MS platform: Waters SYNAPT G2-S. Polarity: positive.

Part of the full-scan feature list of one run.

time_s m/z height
336 137.096 6.4e2
336 107.050 5.1e2
336 192.923 3.8e2
336 201.888 3.8e2
344 191.941 9.2e2
344 399.162 6.9e2
344 124.087 4.6e2
344 232.983 2.2e2
347 125.096 1.4e3
347 227.128 1.2e3
347 373.148 6.5e2
352 221.116 1.3e3
352 327.167 7.5e2
352 149.061 6.7e2
352 211.130 6.2e2
355 409.183 9.4e2
355 247.169 6.6e2
355 273.167 5.4e2
360 463.156 1.3e3
360 236.168 1.1e3
360 425.177 3.6e2
364 193.087 1.3e3
364 196.976 1.1e3
364 339.177 9.4e2
364 317.122 8.0e2
364 361.146 4.5e2
369 471.157 1.4e3
369 217.122 8.1e2
372 217.159 1.3e3
372 118.065 1.3e3
372 311.146 1.2e3
372 415.193 1.1e3
372 161.060 1.1e3
372 581.229 6.6e2
376 139.112 1.4e3
376 283.206 1.1e3
376 143.086 7.8e2
376 185.115 7.0e2
380 433.144 9.6e2
384 203.143 1.1e3
